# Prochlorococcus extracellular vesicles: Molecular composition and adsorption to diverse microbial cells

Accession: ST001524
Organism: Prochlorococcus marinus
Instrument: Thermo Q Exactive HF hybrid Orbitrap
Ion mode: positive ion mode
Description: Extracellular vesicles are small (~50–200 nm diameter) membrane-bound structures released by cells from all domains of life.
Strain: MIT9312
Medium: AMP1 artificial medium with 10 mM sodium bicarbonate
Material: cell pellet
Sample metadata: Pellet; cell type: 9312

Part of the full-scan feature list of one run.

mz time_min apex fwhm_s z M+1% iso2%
313.000 11.58 3.7e5 26 1 27 -
163.033 11.58 3.6e5 25 1 15 15
122.007 11.58 3.4e5 25 - - -
179.126 11.58 1.7e5 113 - - -
231.983 11.58 1.6e5 21 1 26 -
236.953 11.58 1.4e5 17 - - -
184.075 11.58 1.2e5 93 - - -
206.103 11.58 8.6e4 21 - - -
222.057 11.58 8.5e4 25 - - -
220.990 11.58 6.7e4 17 - - -
223.039 11.58 6.1e4 16 - - -
183.029 11.59 5.7e5 24 - - -
237.987 11.59 4.9e5 19 - - -
221.023 11.59 4.9e5 21 - - -
240.022 11.59 2.5e5 20 - - -
219.989 11.59 2.5e5 18 - - -
222.024 11.59 1.4e5 21 - - -
143.067 11.59 8.8e4 27 - - -
221.987 11.59 7.7e4 17 - - -
240.986 11.59 6.9e4 18 - - -
237.954 11.59 6.8e4 17 - - -
454.961 11.59 6.7e4 19 - - -
155.982 11.59 6.4e4 21 - - -
201.039 11.61 3.5e5 28 - - -
241.019 11.61 2.5e5 21 - - -
239.985 11.61 2.2e5 19 - - -
223.021 11.61 1.4e5 21 - - -
253.965 11.61 1.1e5 18 - - -
196.017 11.61 1.1e5 76 - - -
161.999 11.61 8.3e4 20 - - -
125.045 11.61 8.2e4 98 - - -
242.020 11.61 8.1e4 19 - - -
394.007 11.61 8.1e4 20 - - -
237.001 11.61 8.1e4 20 - - -
267.976 11.61 7.5e4 21 - - -
270.012 11.61 6.6e4 20 - - -
143.120 11.61 6.4e4 25 - - -
142.052 11.63 1.7e5 111 - - -
193.057 11.63 1.2e5 115 - - -
233.980 11.63 5.5e4 17 - - -
97.992 11.64 1.7e5 114 - - -
314.997 11.64 1.1e5 28 - - -
84.012 11.64 5.5e4 30 - - -
115.059 11.66 8.0e4 20 - - -
183.160 11.66 7.6e4 117 - - -
163.123 11.66 6.6e4 116 - - -
150.051 11.66 6.5e4 105 - - -
253.067 11.66 6.4e4 11 - - -
373.094 11.66 5.8e4 22 - - -
217.130 11.67 3.7e5 10 - - -
468.082 11.67 8.1e4 7 - - -
592.069 11.67 6.7e4 4 - - -
421.063 11.69 5.4e4 5 - - -
387.075 11.71 6.1e5 10 1 27 12
552.090 11.71 4.3e5 13 1 42 34
490.090 11.71 1.5e5 13 1 48 -
751.161 11.71 1.0e5 8 - - -
193.134 11.71 6.0e4 23 - - -
251.223 11.71 5.7e4 105 - - -
469.116 11.71 5.7e4 7 - - -
574.071 11.71 5.4e4 5 - - -
404.176 11.72 5.7e5 11 1 20 -
146.092 11.72 4.2e5 12 - - -
111.067 11.72 2.1e5 244 - - -
294.093 11.72 9.4e4 9 - - -
428.088 11.72 8.4e4 9 - - -
161.128 11.72 7.6e4 14 - - -
854.180 11.72 6.6e4 7 - - -
191.111 11.72 5.6e4 6 - - -
791.179 11.74 5.5e5 9 1 54 42
729.189 11.74 3.3e5 9 - - -
212.053 11.74 2.2e5 12 - - -
226.180 11.74 1.1e5 23 - - -
387.087 11.74 1.1e5 12 - - -
401.070 11.74 1.0e5 11 - - -
760.177 11.74 6.2e4 5 - - -
183.144 11.74 5.4e4 13 - - -
738.209 11.75 8.4e4 4 - - -
251.124 11.75 7.8e4 9 - - -
150.077 11.75 5.8e4 114 - - -
129.077 11.77 1.8e5 35 - - -
134.081 11.77 1.4e5 10 - - -
536.150 11.78 4.3e5 7 2 80 -
422.097 11.78 4.2e5 12 1 17 -
424.130 11.78 3.0e5 10 1 23 -
243.207 11.78 2.9e5 160 - - -
723.187 11.78 2.8e5 9 1 26 -
177.051 11.78 2.8e5 11 - - -
411.098 11.78 2.6e5 12 1 31 -
554.157 11.78 2.5e5 11 1 31 -
707.711 11.78 2.4e5 6 1 49 -
267.083 11.78 2.0e5 11 - - -
718.194 11.78 2.0e5 6 2 82 -
769.210 11.78 1.7e5 13 1 52 43
730.189 11.78 1.2e5 9 - - -
168.069 11.78 1.2e5 16 - - -
743.186 11.78 1.1e5 6 - - -
103.098 11.78 1.1e5 15 - - -
140.067 11.78 1.1e5 36 - - -
91.055 11.78 9.7e4 71 - - -
630.683 11.78 7.9e4 6 - - -
115.051 11.78 7.7e4 70 - - -
425.113 11.78 6.6e4 6 - - -
184.108 11.78 6.5e4 118 - - -
155.118 11.78 6.0e4 120 - - -
268.066 11.78 5.6e4 5 - - -
527.146 11.78 5.4e4 7 - - -
696.225 11.80 4.9e5 7 2 69 -
190.107 11.80 4.8e5 29 - - -
286.077 11.80 4.8e5 10 1 20 -
343.123 11.80 3.9e5 8 - - -
702.267 11.80 3.4e5 8 1 28 -
163.060 11.80 3.0e5 9 - - -
204.087 11.80 2.0e5 11 - - -
812.251 11.80 1.8e5 6 - - -
867.283 11.80 1.7e5 6 2 84 -
704.212 11.80 1.3e5 7 - - -
168.065 11.80 9.4e4 8 - - -
138.055 11.80 9.3e4 10 - - -
226.056 11.80 9.3e4 8 - - -
298.077 11.80 8.4e4 9 - - -
248.113 11.80 8.3e4 13 - - -
259.081 11.80 8.2e4 8 - - -
208.046 11.80 7.4e4 6 - - -
99.045 11.80 7.2e4 7 - - -
298.097 11.80 6.0e4 14 - - -
84.081 11.80 5.9e4 122 - - -
219.061 11.80 5.9e4 6 - - -
212.164 11.80 5.6e4 19 - - -
144.066 11.80 5.5e4 6 - - -
97.029 11.81 5.8e5 9 - - -
448.166 11.81 4.1e5 7 - - -
289.092 11.81 2.3e5 9 - - -
198.097 11.81 1.8e5 9 - - -
342.140 11.81 1.7e5 8 - - -
180.062 11.81 1.6e5 15 - - -
169.046 11.81 1.2e5 60 - - -
109.029 11.81 9.4e4 7 - - -
207.061 11.81 8.2e4 10 - - -
307.102 11.81 7.8e4 6 - - -
400.244 11.81 7.6e4 19 - - -
241.155 11.81 5.8e4 77 - - -
180.087 11.83 5.4e5 9 - - -
210.072 11.83 5.1e5 11 - - -
533.155 11.83 2.8e5 7 2 46 -
354.108 11.83 1.7e5 7 - - -
183.078 11.83 1.0e5 46 - - -
447.146 11.83 1.0e5 8 - - -
335.082 11.83 8.7e4 9 - - -
492.117 11.83 6.7e4 6 - - -
794.694 11.83 5.9e4 6 - - -
876.232 11.84 3.4e5 8 1 61 49
383.077 11.84 2.9e5 17 - - -
620.662 11.84 2.9e5 6 2 70 -
780.735 11.84 1.9e5 6 2 94 -
534.127 11.84 1.8e5 8 - - -
88.040 11.84 1.6e5 10 - - -
374.167 11.84 1.4e5 7 - - -
203.053 11.84 1.2e5 12 - - -
709.682 11.84 1.1e5 7 - - -
705.674 11.84 1.1e5 5 2 95 -
812.140 11.84 1.1e5 27 - - -
161.082 11.84 9.6e4 120 - - -
273.148 11.84 9.1e4 19 - - -
363.310 11.84 7.1e4 8 - - -
313.176 11.84 6.8e4 13 - - -
194.104 11.84 6.4e4 4 - - -
153.113 11.84 6.0e4 28 - - -
181.083 11.84 6.0e4 13 - - -
609.677 11.86 3.8e5 6 2 89 -
139.098 11.86 2.5e5 185 - - -
607.642 11.86 1.8e5 6 - - -
202.071 11.86 1.6e5 11 - - -
598.693 11.86 1.5e5 5 - - -
190.119 11.86 9.9e4 8 - - -
578.195 11.86 9.7e4 7 - - -
854.762 11.86 9.6e4 5 - - -
617.666 11.86 9.4e4 4 - - -
702.177 11.86 8.6e4 5 - - -
854.262 11.87 4.6e5 7 1 48 23
142.061 11.87 4.0e5 219 - - -
157.074 11.87 3.2e5 20 - - -
712.156 11.87 3.1e5 11 1 57 -
434.188 11.87 3.1e5 11 - - -
142.098 11.87 2.9e5 5 - - -
694.189 11.87 2.7e5 6 2 93 -
769.751 11.87 2.1e5 6 2 97 -
411.066 11.87 1.8e5 14 - - -
608.642 11.87 1.8e5 6 2 63 -
683.204 11.87 1.5e5 6 2 114 -
105.066 11.87 1.3e5 5 - - -
221.088 11.87 1.1e5 9 - - -
832.292 11.87 1.1e5 4 - - -
575.142 11.87 1.1e5 5 - - -
779.202 11.87 1.0e5 6 - - -
141.085 11.87 9.6e4 7 - - -
865.748 11.87 9.3e4 4 - - -
524.131 11.87 8.4e4 5 - - -
280.150 11.89 4.4e5 7 - - -
275.072 11.89 2.7e5 7 - - -
158.092 11.89 1.3e5 18 - - -
245.186 11.89 9.7e4 81 - - -
768.217 11.89 9.3e4 5 - - -
192.138 11.89 8.2e4 5 - - -
528.124 11.90 5.2e5 9 1 21 -
697.146 11.90 2.0e5 6 1 44 -
184.083 11.90 1.8e5 9 - - -
147.113 11.90 1.3e5 68 - - -
692.654 11.90 9.9e4 5 2 120 -
111.069 11.90 9.5e4 25 - - -
659.199 11.92 5.1e5 6 1 35 22
194.085 11.92 4.7e5 30 - - -
175.108 11.92 4.5e5 10 - - -
608.143 11.92 1.9e5 6 1 59 -
850.192 11.92 1.7e5 7 - - -
851.192 11.92 1.6e5 10 1 70 -
98.060 11.92 1.3e5 13 - - -
270.148 11.92 1.3e5 30 - - -
597.657 11.92 1.1e5 5 - - -
169.109 11.92 1.0e5 15 - - -
523.632 11.92 1.0e5 8 - - -
240.109 11.94 2.7e5 12 - - -
154.990 11.94 1.5e5 75 - - -
597.159 11.94 5.5e4 5 - - -
370.052 11.95 2.8e5 10 - - -
828.222 11.95 2.0e5 8 1 83 31
559.159 11.97 3.7e5 8 1 15 -
147.596 11.97 3.7e5 12 - - -
148.527 11.97 3.4e5 12 - - -
175.072 11.97 3.2e5 12 - - -
443.083 11.97 1.3e5 12 - - -
236.073 11.97 1.3e5 7 - - -
142.120 11.97 1.1e5 15 - - -
129.668 11.97 1.1e5 10 - - -
595.621 11.97 6.7e4 5 - - -
189.087 11.98 5.2e5 13 - - -
517.093 11.98 4.4e5 10 1 37 -
147.892 11.98 1.6e5 11 - - -
286.151 11.98 1.1e5 5 - - -
664.146 11.98 9.0e4 6 - - -
572.652 11.98 6.1e4 7 - - -
244.166 12.00 5.3e5 14 - - -
172.073 12.00 2.1e5 18 - - -
340.099 12.00 2.1e5 12 - - -
82.066 12.00 1.5e5 9 - - -
503.084 12.00 1.2e5 5 - - -
665.148 12.00 6.3e4 5 - - -
594.400 12.01 5.3e5 13 1 39 -
275.098 12.01 4.9e5 16 - - -
131.048 12.01 4.5e5 14 - - -
308.091 12.01 4.4e5 9 - - -
349.033 12.01 3.3e5 8 - - -
107.061 12.01 3.2e5 14 - - -
270.094 12.01 3.1e5 15 - - -
214.099 12.01 2.6e5 5 - - -
126.055 12.01 2.5e5 22 - - -
440.118 12.01 2.3e5 9 - - -
299.072 12.01 1.8e5 11 - - -
489.106 12.01 1.6e5 12 - - -
243.006 12.01 1.6e5 10 - - -
687.121 12.01 6.4e4 7 - - -
103.052 12.01 6.4e4 5 - - -
583.102 12.01 6.1e4 5 - - -
192.024 12.03 3.9e5 15 - - -
272.171 12.03 3.4e5 14 - - -
242.223 12.03 3.0e5 53 - - -
351.033 12.03 2.4e5 6 - - -
226.038 12.03 2.1e5 9 - - -
224.047 12.03 1.6e5 11 - - -
560.633 12.03 1.5e5 8 - - -
846.121 12.03 1.5e5 8 - - -
195.088 12.03 1.1e5 17 - - -
294.093 12.03 1.1e5 5 - - -
361.059 12.03 6.5e4 6 - - -
146.082 12.04 2.2e5 19 - - -
255.084 12.04 1.6e5 8 - - -
268.250 12.04 1.3e5 22 - - -
269.064 12.04 1.1e5 4 - - -
181.109 12.04 1.1e5 60 - - -
667.616 12.04 6.4e4 5 2 84 -
502.083 12.06 3.7e5 12 - - -
188.067 12.06 3.3e5 16 - - -
229.067 12.06 3.1e5 18 - - -
611.189 12.06 3.0e5 9 - - -
86.061 12.06 2.9e5 63 - - -
780.212 12.06 2.8e5 10 1 63 -
475.121 12.06 2.8e5 10 2 82 -
447.347 12.06 2.7e5 14 1 20 -
85.042 12.06 2.4e5 14 - - -
671.106 12.06 2.4e5 8 1 64 -
570.618 12.06 1.8e5 8 2 110 -
398.041 12.06 1.7e5 4 - - -
180.098 12.06 1.6e5 16 - - -
486.607 12.06 1.6e5 8 - - -
128.071 12.06 1.6e5 16 - - -
147.999 12.06 1.5e5 11 - - -
762.615 12.06 1.5e5 5 - - -
215.094 12.06 1.4e5 11 - - -
94.547 12.06 1.2e5 6 - - -
304.175 12.06 1.2e5 11 - - -
80.050 12.06 1.1e5 6 - - -
143.120 12.06 1.0e5 6 - - -
105.045 12.06 5.4e4 9 - - -
655.128 12.07 6.4e5 11 - - -
656.129 12.07 4.5e5 11 - - -
128.082 12.07 4.3e5 57 - - -
480.114 12.07 4.1e5 11 - - -
677.098 12.07 3.8e5 9 - - -
678.100 12.07 3.3e5 9 - - -
170.042 12.07 2.1e5 11 - - -
359.148 12.07 2.1e5 16 - - -
848.123 12.07 1.6e5 8 - - -
332.562 12.07 1.6e5 8 - - -
132.057 12.07 1.6e5 9 - - -
355.041 12.07 1.5e5 7 - - -
847.124 12.07 1.4e5 6 - - -
498.093 12.07 1.4e5 10 2 36 -
686.093 12.07 1.3e5 8 - - -
148.121 12.07 8.7e4 5 - - -
657.127 12.09 4.3e5 10 1 51 -
679.097 12.09 2.8e5 11 1 68 -
649.136 12.09 2.1e5 11 1 66 -
157.170 12.09 1.7e5 50 - - -
833.138 12.09 1.6e5 8 - - -
582.106 12.09 1.5e5 5 2 115 -
357.063 12.09 1.5e5 8 - - -
208.075 12.09 1.4e5 16 - - -
561.133 12.09 1.0e5 6 - - -
126.074 12.09 1.0e5 13 - - -
508.089 12.10 3.4e5 8 1 24 -
248.113 12.10 2.9e5 10 - - -
559.633 12.10 2.0e5 7 2 90 -
802.183 12.10 1.5e5 10 - - -
693.076 12.10 1.4e5 10 - - -
487.606 12.10 1.3e5 8 - - -
695.075 12.10 1.2e5 5 - - -
497.093 12.10 1.1e5 9 2 86 -
206.103 12.10 1.1e5 4 - - -
401.594 12.10 1.1e5 6 1 42 -
224.044 12.10 1.0e5 9 - - -
170.129 12.10 9.5e4 38 - - -
276.101 12.10 8.9e4 15 - - -
804.181 12.10 8.8e4 7 - - -
612.190 12.10 8.5e4 10 - - -
421.130 12.10 8.5e4 7 - - -
230.140 12.10 8.0e4 108 - - -
180.062 12.10 6.7e4 116 - - -
380.079 12.12 3.1e5 16 - - -
336.053 12.12 1.6e5 10 - - -
339.053 12.12 1.2e5 12 - - -
308.040 12.12 1.2e5 9 - - -
273.148 12.12 1.1e5 11 - - -
361.047 12.12 9.4e4 7 - - -
581.605 12.12 7.4e4 6 - - -
254.112 12.12 7.4e4 6 - - -
396.056 12.12 7.3e4 15 - - -
337.054 12.12 7.3e4 16 - - -
158.129 12.12 7.2e4 21 - - -
150.077 12.12 6.6e4 115 - - -
111.075 12.13 7.6e4 118 - - -
231.083 12.13 7.0e4 9 - - -
186.124 12.13 6.5e4 87 - - -
812.140 12.13 5.9e4 5 - - -
641.113 12.15 1.3e5 5 - - -
357.026 12.15 1.3e5 20 - - -
402.060 12.15 9.2e4 6 - - -
663.082 12.15 8.1e4 4 - - -
157.097 12.15 6.5e4 78 - - -
233.038 12.16 4.6e5 21 1 14 16
292.063 12.16 3.4e5 20 - - -
450.121 12.16 2.0e5 8 - - -
619.143 12.16 1.4e5 5 - - -
456.170 12.16 9.1e4 7 - - -
124.051 12.16 7.2e4 118 - - -
472.090 12.18 4.5e5 7 1 44 29
627.097 12.18 1.3e5 6 - - -
628.099 12.18 8.8e4 4 - - -
264.090 12.18 8.1e4 25 - - -
366.064 12.20 1.6e5 7 1 33 -
319.045 12.20 1.4e5 9 - - -
388.045 12.20 6.5e4 18 - - -
384.074 12.20 5.9e4 6 - - -
325.049 12.21 5.3e5 10 1 21 -
249.108 12.21 3.9e5 13 - - -
304.069 12.21 3.4e5 9 - - -
305.064 12.21 2.7e5 9 - - -
434.188 12.21 2.0e5 10 - - -
306.130 12.21 1.4e5 13 - - -
605.128 12.21 1.2e5 6 - - -
137.065 12.21 1.1e5 74 - - -
149.071 12.21 8.2e4 27 - - -
111.044 12.21 7.0e4 36 - - -
474.052 12.21 7.0e4 7 - - -
458.074 12.23 3.7e5 9 1 42 29
254.045 12.23 3.1e5 12 - - -
436.105 12.23 1.7e5 9 - - -
591.112 12.23 1.6e5 8 - - -
613.080 12.23 1.3e5 9 - - -
480.056 12.23 1.0e5 9 - - -
196.017 12.23 9.6e4 56 - - -
